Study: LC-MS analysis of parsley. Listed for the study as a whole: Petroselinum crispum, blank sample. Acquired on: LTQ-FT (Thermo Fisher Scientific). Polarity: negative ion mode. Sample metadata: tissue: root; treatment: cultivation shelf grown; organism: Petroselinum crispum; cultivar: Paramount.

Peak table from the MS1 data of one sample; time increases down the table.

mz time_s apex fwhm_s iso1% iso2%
181.0716 344 1.2e4 235 - -
227.0770 344 1.1e4 317 - -
207.0508 344 7.4e3 234 - -
352.8535 344 6.8e3 195 - -
307.8555 363 6.3e3 157 - -
235.9259 382 8.4e3 235 - -
225.0615 539 5.4e3 299 - -
615.7972 575 8.9e3 84 - -
272.9589 591 1.1e6 64 27 26
500.9192 591 8.4e5 64 - -
386.9391 591 7.8e5 64 - -
502.9184 591 6.2e5 64 39 23
501.9207 591 5.3e5 64 - -
387.9404 591 3.7e5 64 - -
388.9370 591 3.5e5 64 32 -
588.9039 591 2.9e5 64 - -
586.9056 591 2.8e5 64 - -
616.8988 591 2.5e5 64 - -
587.9063 591 2.5e5 64 - -
614.8994 591 2.1e5 64 - -
472.9247 591 1.8e5 64 - -
474.9233 591 1.3e5 64 - -
672.8900 591 1.2e5 83 - -
473.9258 591 1.1e5 64 - -
560.9099 591 8.6e4 64 - -
158.9785 591 8.3e4 64 - -
618.9004 591 6.6e4 83 - -
747.0994 591 2.5e4 64 - -
503.4207 591 2.1e4 64 - -
476.9227 591 2.1e4 64 - -
516.8977 609 1.6e5 48 45 56
402.9170 609 1.1e5 48 - -
288.9367 609 5.0e4 48 - -
846.0789 658 2.9e4 138 - -
750.2101 676 9.6e4 208 - -
562.0759 676 8.4e4 207 - -
517.7222 676 7.8e4 207 - -
1127.6490 676 6.2e4 100 - -
610.5732 676 5.3e4 207 - -
677.0226 676 5.0e4 206 - -
1122.3901 676 5.0e4 119 - -
563.8374 676 4.4e4 340 - -
561.1996 676 4.3e4 223 - -
962.2596 694 7.6e4 241 - -
225.0613 744 2.0e5 76 - -
519.2149 744 6.8e4 207 - -
518.8392 744 2.4e4 154 - -
566.1569 758 3.5e6 56 - -
746.2191 773 5.8e6 42 - -
748.2244 773 5.4e5 42 - -
516.9778 773 5.0e4 223 - -
729.2290 789 1.2e7 57 - -
404.1041 789 1.2e7 42 14 -
387.1140 789 5.7e6 86 13 -
683.2252 789 1.3e6 42 - -
341.1086 789 1.3e6 42 13 -
727.2157 789 1.1e5 71 - -
207.0510 789 9.0e4 73 - -
1120.6309 789 6.1e4 207 - -
482.1065 789 4.4e4 136 - -
967.4320 789 4.0e4 241 - -
560.3272 789 3.8e4 207 - -
549.1664 800 3.0e6 57 - -
552.1859 800 6.8e5 73 - -
1070.3245 800 4.3e5 42 - -
431.1039 800 3.0e5 90 - -
781.1967 815 2.5e5 59 - -
439.0766 815 1.9e5 75 - -
179.0561 815 1.6e5 42 - -
562.9564 815 5.5e4 135 - -
612.6518 815 5.4e4 120 - -
518.0893 831 2.4e4 75 - -
475.1299 848 1.2e6 49 18 -
541.1035 879 1.6e6 47 - -
552.7640 879 1.4e4 99 - -
191.0195 895 1.4e6 100 6 -
391.0148 895 5.4e5 49 - -
383.0461 895 3.8e5 51 - -
288.9869 895 6.2e4 51 - -
407.0046 895 5.1e4 51 - -
669.0618 895 2.4e4 68 - -
677.0201 895 2.0e4 86 - -
631.1138 895 1.1e4 86 - -
533.1351 913 5.5e5 99 21 5
421.0019 913 3.6e5 68 - -
763.1173 913 1.3e5 68 - -
613.0270 913 1.3e5 68 - -
435.9574 913 7.0e4 68 - -
778.0741 913 4.3e4 53 - -
405.0288 913 3.3e4 53 - -
423.0010 913 2.9e4 86 - -
253.0926 931 1.9e5 86 11 -
362.9967 947 4.7e4 141 - -
705.1112 947 1.7e4 90 - -
377.9523 947 1.5e4 90 - -
729.2282 947 8.9e3 141 - -
475.1297 965 4.2e5 90 - -
304.9913 984 4.8e4 90 10 -
647.1052 984 1.3e4 73 - -
528.0408 984 5.2e3 92 - -
